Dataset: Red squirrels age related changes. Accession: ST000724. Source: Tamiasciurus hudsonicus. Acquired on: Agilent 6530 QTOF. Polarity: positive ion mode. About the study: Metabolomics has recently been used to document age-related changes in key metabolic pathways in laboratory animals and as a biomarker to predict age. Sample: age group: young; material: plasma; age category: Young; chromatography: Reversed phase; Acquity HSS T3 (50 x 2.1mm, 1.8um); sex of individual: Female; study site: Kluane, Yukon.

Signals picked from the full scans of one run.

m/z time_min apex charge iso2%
360.325 23.30 2.0e5 1 -
338.343 23.30 1.9e5 1 3
675.676 23.30 1.7e4 1 14
580.435 23.31 3.8e4 1 -
872.770 23.34 2.0e4 - -
141.960 23.35 1.7e4 - -
343.262 23.36 2.0e4 1 -
321.280 23.37 4.2e4 1 -
175.623 23.40 3.4e4 2 -
441.300 23.41 2.1e4 1 -
168.117 23.50 2.3e4 2 -
188.630 23.50 1.8e4 2 -
297.280 23.50 4.4e4 1 -
816.578 23.50 3.6e4 1 -
453.336 23.51 4.0e4 - -
541.356 23.51 3.6e4 1 10
718.505 23.51 1.8e4 - -
525.362 23.52 2.4e4 1 11
143.959 23.57 6.6e4 - -
184.986 23.58 5.7e4 - -
145.955 23.58 2.6e4 1 -
140.995 23.58 2.0e4 - -
880.740 23.60 1.7e4 1 -
933.721 23.60 4.6e4 1 -
872.770 23.60 2.5e4 1 -
125.986 23.61 9.5e4 - -
84.960 23.61 3.9e4 - -
485.361 23.61 1.5e4 1 -
877.728 23.63 2.2e5 1 25
675.545 23.66 8.6e4 1 9
935.730 23.67 3.2e4 - -
902.732 23.69 6.0e4 1 -
186.981 23.70 2.3e4 - -
936.734 23.70 1.6e4 - -
555.370 23.70 3.5e4 1 12
608.465 23.71 3.5e4 1 9
539.375 23.72 2.4e4 1 10
901.729 23.73 9.7e4 - -
701.561 23.76 1.7e5 1 11
723.544 23.77 3.5e4 1 13
370.257 23.77 1.6e4 2 -
641.407 23.78 9.2e4 1 12
497.365 23.78 8.0e4 1 9
99.969 23.79 2.2e4 - -
774.566 23.80 2.2e4 1 -
721.586 23.80 3.3e4 1 -
625.414 23.80 2.0e4 1 15
168.983 23.83 4.5e4 1 -
907.771 23.85 1.8e4 1 30
671.574 23.86 6.4e4 1 23
711.542 23.86 6.2e4 1 10
669.559 23.86 3.2e4 1 -
689.561 23.87 2.6e5 1 10
481.370 23.87 1.6e4 1 -
719.569 23.88 2.1e4 1 -
469.363 23.89 2.6e4 1 -
592.461 23.90 3.2e4 1 13
754.539 23.90 3.1e4 1 15
569.385 23.90 1.3e6 1 11
293.179 23.90 2.7e4 2 -
429.373 23.90 2.3e4 1 -
620.492 23.90 2.3e4 1 17
547.404 23.91 4.7e5 1 10
564.430 23.91 2.6e5 1 -
566.418 23.91 3.4e4 - -
839.569 23.91 2.9e4 2 -
848.557 23.91 2.0e4 2 -
831.571 23.93 3.2e4 2 -
553.390 23.94 1.5e6 1 11
815.579 23.94 4.0e4 2 -
823.575 23.94 3.7e4 2 -
604.497 23.94 3.1e4 1 -
531.408 23.95 1.3e6 1 11
576.466 23.95 3.1e4 1 -
558.377 23.95 1.8e4 2 -
285.181 23.96 3.9e4 2 -
730.538 23.96 3.7e4 1 14
804.552 23.96 3.3e4 1 16
550.384 23.96 1.8e4 2 -
780.555 23.99 4.2e5 1 13
802.537 24.00 9.2e4 1 -
409.754 24.00 1.9e4 2 -
99.969 24.01 1.8e4 - -
125.986 24.02 8.1e4 - -
84.960 24.02 3.3e4 - -
145.954 24.03 2.2e4 1 15
877.727 24.04 6.7e4 1 27
143.959 24.04 5.9e4 - -
184.985 24.04 4.9e4 1 42
168.983 24.04 4.1e4 1 5
901.727 24.04 3.3e4 1 30
671.573 24.04 1.8e4 1 23
140.995 24.05 1.6e4 - -
810.566 24.05 1.7e4 1 19
400.765 24.09 2.3e4 2 -
703.577 24.10 1.2e6 1 11
371.265 24.10 7.8e4 2 -
722.547 24.10 3.6e4 2 -
380.252 24.10 1.8e4 2 -
725.559 24.10 3.0e5 1 11
831.573 24.12 2.3e4 1 9
852.553 24.13 2.5e4 1 -
790.537 24.15 1.6e4 1 -
768.555 24.15 2.9e4 1 16
828.555 24.16 2.4e5 1 20
422.762 24.16 4.2e4 2 -
806.572 24.17 5.5e5 1 14
744.556 24.18 7.0e4 1 13
766.537 24.18 2.4e4 1 -
782.571 24.21 1.2e6 1 14
756.556 24.21 3.8e5 1 12
778.537 24.24 7.7e4 1 -
801.541 24.24 1.8e4 2 -
397.754 24.24 1.6e4 2 -
729.592 24.25 6.4e4 1 11
410.762 24.25 5.2e4 2 -
751.572 24.25 1.6e4 1 14
84.960 24.28 2.8e4 - -
143.959 24.29 4.9e4 - -
168.982 24.29 3.5e4 1 -
125.986 24.30 6.9e4 - -
184.985 24.30 4.0e4 1 43
732.555 24.30 2.9e4 1 16
145.954 24.30 1.9e4 - -
754.538 24.30 1.6e4 1 -
99.969 24.30 1.7e4 - -
705.592 24.31 9.8e4 1 11
727.573 24.31 3.4e4 1 -
792.551 24.31 1.6e4 1 -
770.570 24.32 3.2e4 1 19
806.571 24.35 3.7e5 1 -
828.553 24.35 1.5e5 1 -
422.762 24.35 2.9e4 2 -
854.567 24.35 2.3e4 1 25
717.591 24.36 8.0e4 1 11
832.585 24.36 5.8e4 1 16
739.573 24.36 2.3e4 1 -
830.565 24.37 5.3e4 1 -
808.585 24.38 1.4e5 1 16
478.330 24.39 1.6e4 1 7
804.553 24.40 2.8e5 1 -
801.540 24.40 2.3e4 2 -
782.571 24.40 1.5e6 1 14
758.571 24.49 1.8e6 1 13
780.553 24.50 2.8e5 1 -
777.541 24.50 2.3e4 2 -
770.570 24.50 2.2e4 1 -
398.762 24.51 4.6e4 2 -
804.552 24.51 1.8e4 1 -
478.330 24.51 1.5e4 1 5
792.585 24.52 2.2e4 1 -
125.986 24.53 2.9e4 - -
143.959 24.53 2.1e4 - -
184.985 24.53 1.7e4 - -
830.568 24.54 1.6e5 1 17
423.769 24.54 2.9e4 2 -
808.586 24.55 7.5e5 1 14
746.570 24.55 1.8e4 1 15
766.541 24.55 1.7e4 1 -
784.587 24.60 1.6e6 1 14
742.546 24.62 3.3e4 1 13
803.556 24.62 2.0e4 2 -
411.770 24.64 4.3e4 2 -
125.986 24.65 3.9e4 1 -
143.959 24.65 2.3e4 - -
184.985 24.65 1.9e4 1 42
84.960 24.65 1.7e4 - -
168.982 24.65 1.6e4 1 5
731.608 24.68 2.9e5 1 11
808.586 24.70 2.9e5 1 -
766.575 24.70 9.6e4 1 -
753.590 24.70 5.6e4 1 15
830.568 24.70 5.0e4 1 -
806.569 24.70 3.7e5 1 -
369.353 24.70 1.7e5 1 4
788.567 24.70 2.5e4 1 58
834.602 24.71 1.8e5 1 16
768.590 24.71 6.7e4 1 13
856.584 24.71 3.4e4 1 26
796.587 24.72 4.7e5 1 17
818.569 24.72 9.6e4 1 24
724.529 24.72 1.8e4 1 29
792.587 24.73 2.3e4 1 -
757.559 24.73 1.9e4 - -
734.572 24.74 1.9e5 1 11
742.572 24.75 2.1e4 1 -
810.602 24.76 3.0e5 1 15
832.583 24.77 7.2e4 1 -
772.586 24.78 5.5e5 1 12
794.569 24.78 1.4e5 1 -
405.770 24.78 2.5e4 2 -
784.587 24.82 7.7e5 1 13
806.568 24.82 1.9e5 1 -
411.770 24.83 3.2e4 2 -
768.591 24.84 9.3e4 1 13
790.573 24.84 2.3e4 1 -
757.622 24.85 3.0e4 - -
758.611 24.85 1.8e4 1 -
766.573 24.87 1.7e4 1 -
744.591 24.89 1.0e5 1 12
